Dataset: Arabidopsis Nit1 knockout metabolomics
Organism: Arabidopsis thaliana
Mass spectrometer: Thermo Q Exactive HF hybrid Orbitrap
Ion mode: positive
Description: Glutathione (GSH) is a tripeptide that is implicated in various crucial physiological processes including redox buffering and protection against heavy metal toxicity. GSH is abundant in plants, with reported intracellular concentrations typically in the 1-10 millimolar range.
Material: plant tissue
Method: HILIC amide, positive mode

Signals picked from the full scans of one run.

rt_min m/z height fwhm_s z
6.36 408.1151 3.3e6 2 1
6.36 207.1380 2.5e6 2 -
6.36 163.1330 2.2e6 34 -
6.36 146.0635 2.2e6 7 -
6.36 180.1019 1.8e6 3 -
6.36 473.2022 1.7e6 2 1
6.36 210.0795 1.1e6 4 -
6.37 152.0568 6.1e6 3 -
6.37 619.2766 6.0e6 4 1
6.37 347.1135 5.9e6 3 1
6.37 429.0765 5.5e6 9 1
6.37 608.1593 4.6e6 9 1
6.37 814.3333 4.3e6 4 -
6.37 231.1339 1.3e6 3 -
6.37 506.2237 1.0e6 3 1
6.38 158.0271 4.7e6 13 -
6.38 141.0005 1.8e6 18 -
6.39 288.1080 8.3e6 3 1
6.39 216.0856 4.3e6 20 -
6.39 483.1647 3.4e6 3 1
6.39 815.3361 2.0e6 4 1
6.39 403.1174 1.3e6 2 -
6.39 492.2443 1.1e6 3 1
6.40 374.2025 1.8e6 3 1
6.40 210.0876 1.3e6 4 -
6.40 378.2061 9.5e5 2 -
6.41 352.1606 8.0e6 3 1
6.41 150.1127 2.6e6 3 -
6.42 76.0758 3.5e6 2 1
6.42 385.1069 1.5e6 3 -
6.42 350.0874 1.3e6 2 -
6.43 218.0459 3.0e6 14 -
6.43 118.0652 2.0e6 14 -
6.43 502.1711 2.0e6 2 1
6.43 207.0691 1.3e6 3 -
6.44 358.1500 5.4e6 4 1
6.44 611.1612 4.0e6 4 1
6.44 340.1609 3.8e6 2 1
6.44 255.1124 2.8e6 9 -
6.44 118.0863 2.7e6 11 -
6.44 492.2080 1.3e6 3 1
6.44 156.1133 1.3e6 15 -
6.44 243.1177 1.2e6 12 -
6.44 548.1917 1.1e6 2 -
6.44 482.2235 9.7e5 3 -
6.44 102.1279 1.4e6 26 -
6.44 116.0707 1.2e6 4 -
6.44 158.0813 1.0e6 15 -
6.44 158.1177 9.8e5 3 -
6.45 76.0758 4.9e6 3 1
6.46 231.1706 1.7e6 4 1
6.46 144.9823 1.0e6 14 -
6.47 443.1598 3.3e6 3 1
6.47 333.1560 1.3e6 3 1
6.47 104.1071 1.3e6 12 -
6.48 660.1534 3.6e6 2 1
6.49 197.1730 1.9e6 32 -
6.49 266.1025 1.1e6 3 1
6.50 88.0758 7.3e6 6 -
6.50 359.2181 1.6e6 3 -
6.50 483.1648 2.6e6 3 1
6.50 480.1691 1.7e6 2 1
6.50 490.2287 1.5e6 3 1
6.50 177.1058 1.2e6 4 -
6.51 288.1080 4.5e6 3 1
6.53 146.1653 7.3e6 5 1
6.53 160.1333 3.1e6 5 1
6.53 130.0976 2.0e6 4 1
6.53 74.0965 1.8e6 11 -
6.53 302.1495 1.4e6 4 -
6.53 358.2075 1.7e6 2 -
6.53 118.0652 1.7e6 3 -
6.53 335.1317 1.2e6 3 -
6.53 199.1886 1.1e6 31 -
6.54 391.0908 2.4e6 2 1
6.54 330.1761 2.3e6 3 1
6.54 375.1169 1.3e6 2 1
6.55 464.1680 1.4e6 2 1
6.55 397.1725 1.1e6 2 -
6.55 438.1971 1.1e6 2 -
6.55 249.0872 9.7e5 3 1
6.55 411.1879 9.5e5 2 -
6.55 442.2187 6.4e6 2 1
6.55 441.1792 3.6e6 2 1
6.55 285.1482 3.1e6 3 1
6.55 193.1259 1.5e6 3 -
6.55 129.0659 1.3e6 3 -
6.55 88.2817 1.1e6 3 -
6.57 381.1403 8.4e6 2 1
6.57 184.1156 8.2e6 2 1
6.57 138.1279 5.2e6 2 1
6.57 234.0983 4.7e6 2 1
6.57 185.1234 4.5e6 2 1
6.57 136.1122 4.4e6 2 1
6.57 103.5382 3.2e6 2 -
6.57 539.1767 2.6e6 2 1
6.57 73.0649 2.2e6 2 -
6.57 700.2816 2.2e6 2 1
6.57 103.5404 2.1e6 2 -
6.57 63.0258 1.9e6 2 -
6.57 170.0999 1.8e6 2 -
6.57 110.0965 1.7e6 2 -
6.57 134.0965 1.6e6 2 -
6.57 63.0269 1.4e6 2 -
6.57 196.0723 1.2e6 3 -
6.57 323.1241 1.2e6 2 -
6.57 196.0744 1.2e6 4 -
6.57 401.1675 1.0e6 2 -
6.57 231.1704 1.0e6 2 -
6.57 436.1435 9.9e5 4 1
6.57 352.1033 9.8e5 2 -
6.57 197.0630 9.6e5 8 -
6.58 96.0809 6.2e6 1 1
6.58 480.2083 1.1e6 3 1
6.58 204.1221 9.5e5 7 -
6.58 232.1198 1.1e6 23 -
6.61 443.2980 5.3e6 3 1
6.61 358.1500 5.2e6 4 1
6.61 402.1399 1.2e6 3 1
6.62 179.1068 3.8e6 3 1
6.62 355.1179 2.0e6 5 1
6.62 163.1118 1.6e6 3 -
6.62 490.1923 1.1e6 3 1
6.62 369.1083 1.1e6 3 1
6.62 222.0433 1.0e6 3 -
6.62 105.0700 9.8e5 3 -
6.63 441.1031 3.3e6 3 1
6.63 256.1392 1.3e6 4 -
6.63 100.0758 6.5e6 3 -
6.63 235.1113 1.8e6 3 -
6.65 145.1085 6.0e6 3 1
6.65 161.0632 4.9e6 2 1
6.65 181.0530 2.0e6 9 -
6.65 132.0842 1.9e6 2 -
6.65 176.0741 1.6e6 3 -
6.65 84.9114 1.4e6 8 -
6.65 225.0760 1.4e6 2 -
6.65 183.0289 1.2e6 2 -
6.65 198.0874 1.2e6 4 1
6.65 130.0864 1.1e6 2 -
6.65 231.1339 1.1e6 3 -
6.65 84.0809 1.0e6 2 -
6.65 337.1764 1.0e6 3 1
6.65 122.0713 9.7e5 4 -
6.66 146.0602 7.0e6 2 1
6.66 352.1605 4.1e6 2 -
6.66 199.0635 3.1e6 3 -
6.66 240.0716 3.1e6 2 1
6.66 210.0611 2.2e6 2 -
6.66 362.1087 2.1e6 2 -
6.66 303.1453 1.4e6 3 -
6.66 190.1076 1.2e6 6 -
6.66 174.0221 1.1e6 2 -
6.66 741.2243 1.0e6 2 -
6.66 358.1138 9.7e5 8 -
6.66 265.1120 4.1e6 3 1
6.66 240.1456 3.8e6 2 -
6.66 524.1775 3.2e6 6 -
6.66 191.0851 3.0e6 2 1
6.66 471.1765 2.9e6 2 1
6.66 240.1014 2.8e6 3 -
6.66 91.0290 2.7e6 2 -
6.66 185.0446 2.7e6 2 -
6.66 373.1463 2.1e6 2 1
6.66 118.0652 1.8e6 5 -
6.66 91.0309 1.7e6 2 -
6.66 170.1176 1.6e6 3 -
6.66 231.1704 1.2e6 3 -
6.66 329.0874 9.6e5 2 -
6.67 332.1342 7.4e6 2 1
6.67 431.0015 5.5e6 2 1
6.67 118.0863 3.0e6 10 -
6.67 130.0500 2.2e6 6 -
6.67 588.2659 2.0e6 2 -
6.67 191.1432 1.7e6 3 1
6.67 378.1400 1.4e6 2 -
6.67 335.0612 1.4e6 2 -
6.67 548.2130 1.3e6 2 -
6.67 560.2346 1.3e6 2 1
6.67 279.9681 1.3e6 2 -
6.67 302.1494 1.3e6 3 2
6.67 232.0639 1.2e6 2 -
6.67 397.1608 1.1e6 2 -
6.67 111.0918 1.1e6 11 -
6.67 249.1267 1.1e6 2 -
6.67 84.0445 1.0e6 5 -
6.67 454.2286 9.6e5 2 -
6.68 212.1283 4.9e6 3 1
6.68 230.1524 3.2e6 3 -
6.68 183.1494 1.4e6 2 -
6.68 100.1122 1.1e6 3 -
6.68 424.2115 8.0e6 3 1
6.70 339.1191 7.2e6 2 1
6.70 88.0758 5.5e6 10 -
6.70 95.0605 4.6e6 2 -
6.70 384.1770 4.5e6 2 1
6.70 118.0864 2.9e6 4 -
6.70 567.2663 1.5e6 1 -
6.70 438.2273 1.4e6 2 -
6.71 100.0758 6.9e6 4 -
6.71 276.1380 6.0e6 2 -
6.71 234.0199 4.0e6 2 1
6.71 377.0749 2.4e6 2 -
6.71 255.1377 2.1e6 2 -
6.71 267.1109 2.0e6 2 -
6.71 338.1382 1.9e6 2 -
6.71 720.3346 1.8e6 2 1
6.71 355.1867 1.6e6 2 1
6.71 386.1450 1.5e6 2 -
6.71 160.0758 1.4e6 2 -
6.71 254.1172 9.9e5 2 -
6.71 210.0797 4.9e6 2 1
6.71 74.0965 3.5e6 7 -
6.71 144.0788 2.1e6 3 -
6.71 343.0430 1.9e6 2 -
6.71 248.0355 1.8e6 2 -
6.71 328.1871 1.5e6 2 1
6.71 81.0448 1.1e6 3 -
6.72 100.0758 6.8e6 3 -
6.72 112.8958 2.4e6 5 -
6.72 385.1069 1.6e6 2 1
6.72 366.1432 1.0e6 2 -
6.73 276.1584 1.0e6 3 2
6.74 169.0739 6.8e6 3 1
6.74 132.1214 4.7e6 3 1
6.74 144.0851 4.5e6 2 -
6.74 188.0708 3.8e6 2 1
6.74 124.9228 2.2e6 2 -
6.74 396.1505 1.5e6 3 1
6.74 603.2038 1.2e6 2 1
6.75 88.0758 5.4e6 4 -
6.75 281.0092 1.3e6 2 1
6.75 321.0950 1.3e6 4 1
6.75 203.2233 1.3e6 10 1
6.75 243.0533 1.2e6 2 1
6.76 325.9597 1.6e6 2 1
6.76 409.9213 1.4e6 2 1
6.76 506.2060 3.5e6 2 1
6.77 380.2184 1.9e6 2 1
6.77 156.0422 1.1e6 9 -
6.77 741.2244 1.0e6 2 1
6.78 317.1549 4.4e6 2 2
6.78 560.2344 1.4e6 2 1
6.79 76.0758 2.2e6 2 -
6.79 581.1639 1.4e6 2 1
6.81 137.0632 3.3e6 3 1
6.81 299.1162 3.1e6 3 1
6.81 118.0652 1.2e6 11 -
6.83 74.0965 2.0e6 3 -
6.84 163.0901 1.6e6 3 -
6.84 443.0953 1.2e6 3 1
6.85 304.0795 9.7e5 3 -
6.86 123.9279 1.8e6 4 -
6.86 160.1081 7.3e6 3 1
6.87 86.0965 2.8e6 2 1
6.87 122.9308 1.3e6 2 -
6.88 144.1020 2.2e6 3 -
6.88 74.0965 1.4e6 6 -
6.88 208.0138 5.9e6 3 1
6.88 182.0580 4.1e6 3 1
6.88 518.0590 3.7e6 2 1
6.88 242.0613 3.1e6 2 1
6.88 400.1461 2.9e6 3 1
6.88 238.0932 1.9e6 3 1
6.88 123.9279 1.9e6 2 -
6.88 438.1020 1.8e6 3 1
6.88 639.9761 1.5e6 2 1
6.88 291.9753 1.2e6 3 -
6.89 122.9190 1.2e6 9 -
6.92 234.1257 1.5e6 13 1
6.93 226.0664 2.0e6 8 -
6.93 122.9298 1.7e6 9 -
6.94 229.0661 1.3e6 3 -
6.94 201.0890 1.2e6 15 -
6.94 100.0759 2.7e6 4 -
6.95 210.8824 1.2e6 10 -
6.96 626.6931 4.1e6 8 -
6.96 294.8434 3.7e6 9 1
6.96 710.6547 2.8e6 7 1
6.96 628.6913 2.6e6 8 1
6.96 794.6160 1.9e6 7 -
6.96 240.0821 1.9e6 16 -
6.96 462.7662 1.5e6 8 -
6.96 796.6144 1.4e6 7 1
6.96 126.9208 1.4e6 10 -
6.96 79.9898 1.3e6 12 -
6.96 72.7102 1.3e6 9 -
6.96 546.7282 1.3e6 8 -
6.96 878.5773 1.1e6 9 1
6.98 196.1809 2.6e6 2 1
6.98 184.0195 9.6e5 15 -
7.00 146.1653 6.1e6 31 -
7.00 100.0758 5.5e6 6 -
7.00 147.0475 1.3e6 3 -
7.00 164.0741 1.3e6 3 -
7.01 74.0965 4.4e6 4 -
7.01 146.0635 3.7e6 3 -
7.01 130.0863 3.3e6 2 1
7.01 245.0980 1.4e6 2 -
7.01 133.0682 1.3e6 2 -
7.01 353.1711 1.1e6 6 1
7.01 84.0809 9.6e5 2 -
7.02 188.1105 3.3e6 14 -
7.03 88.0758 5.4e6 5 -
7.03 282.1779 4.9e6 2 1
7.03 291.2343 3.4e6 2 1
7.03 126.1367 2.6e6 3 -
7.03 273.1214 2.0e6 2 -
7.03 128.1402 1.3e6 3 -
7.03 266.2230 1.2e6 2 -
7.03 474.1609 1.2e6 2 -
7.03 321.0950 1.3e6 4 -
7.03 229.0662 1.1e6 3 -
7.04 222.1967 1.8e6 2 1
7.04 261.1561 1.8e6 3 1
7.04 113.1074 1.1e6 31 -
7.04 217.1186 1.0e6 4 -
7.06 208.0139 5.6e6 3 1
7.06 146.0635 4.3e6 7 -
7.06 441.1793 2.4e6 3 1
7.06 479.1350 1.0e6 2 1
7.06 291.9754 9.5e5 3 -
7.06 128.1462 3.2e6 3 -
7.06 171.1129 1.2e6 3 1
7.10 290.0639 1.4e6 3 -
7.11 392.0745 3.3e6 3 1
7.11 207.0653 2.0e6 3 1
7.11 194.1177 9.7e5 4 -
7.12 118.0653 1.6e6 13 -
7.13 321.0949 3.9e6 3 1
7.13 74.0965 4.3e6 4 -
7.13 332.1343 3.1e6 6 1
7.13 131.1292 2.2e6 12 -
7.13 440.1766 1.3e6 3 -
7.13 461.1059 9.8e5 3 1
7.16 129.1215 6.2e6 3 1
7.16 208.1811 5.3e6 2 1
7.16 307.0793 1.1e6 3 1
7.17 74.0965 4.3e6 2 -
7.17 342.1412 2.8e6 3 1
7.17 326.1447 2.3e6 3 1
7.17 380.0970 1.8e6 3 1
7.17 180.0881 1.2e6 3 1
7.17 396.1769 1.3e6 2 1
7.18 88.0758 5.3e6 8 -
7.18 252.2072 4.7e6 2 1
7.19 118.0863 7.0e6 6 -
7.19 263.0530 5.8e6 3 1
7.19 146.0603 4.8e6 2 1
7.19 325.1397 3.1e6 2 -
7.19 793.3295 1.7e6 2 1
7.20 323.0564 2.4e6 2 1
7.21 576.2290 1.8e6 2 1
7.22 100.0758 6.0e6 17 -
7.22 141.0005 1.3e6 6 -
7.22 504.0433 1.0e6 3 1
7.23 386.1305 3.8e6 3 1
7.23 224.0775 3.7e6 3 1
7.23 256.2021 1.6e6 2 1
7.23 146.0812 1.3e6 5 1
7.23 541.9993 1.2e6 3 1
7.23 303.1931 1.1e6 2 1
7.24 335.0741 1.8e6 9 1
7.24 118.0652 1.3e6 3 -
7.24 116.0707 1.0e6 20 -
7.24 174.0949 2.3e6 6 -
7.25 320.0759 1.0e6 3 1
7.26 282.1199 6.6e6 3 1
7.26 217.1185 2.5e6 3 1
7.26 141.0005 1.4e6 23 -
7.27 88.0758 5.0e6 3 -
7.27 215.0504 2.0e6 2 -
7.27 70.0652 1.2e6 1 -
7.27 176.0110 3.6e6 3 1
7.28 522.2009 5.5e6 3 1
7.29 133.0320 2.1e6 3 -
7.30 118.0686 6.3e6 3 1
7.30 439.2190 5.8e6 3 1
7.30 158.0611 5.4e6 3 1
7.30 271.1511 5.4e6 3 1
7.30 305.1209 4.7e6 3 -
7.30 123.0554 3.6e6 3 -
7.30 300.0484 1.2e6 4 -
7.30 300.1659 9.5e5 3 -
7.32 250.1473 7.2e6 2 1
7.32 288.1036 5.5e6 2 1
7.32 422.1660 5.2e6 3 1
7.32 221.0920 9.4e5 2 -
7.34 443.0952 2.7e6 3 1
7.34 432.1867 1.6e6 3 1
7.34 118.0652 1.4e6 13 -
7.34 309.0407 4.6e6 3 1
7.34 225.0758 3.1e6 3 1
7.34 101.0421 2.3e6 2 -
7.34 207.0653 1.6e6 3 1
7.35 244.2134 5.9e6 2 1
7.36 88.0758 5.3e6 7 -
7.36 146.0635 4.4e6 15 -
7.36 247.0791 2.3e6 3 -
7.36 279.1108 1.8e6 7 1
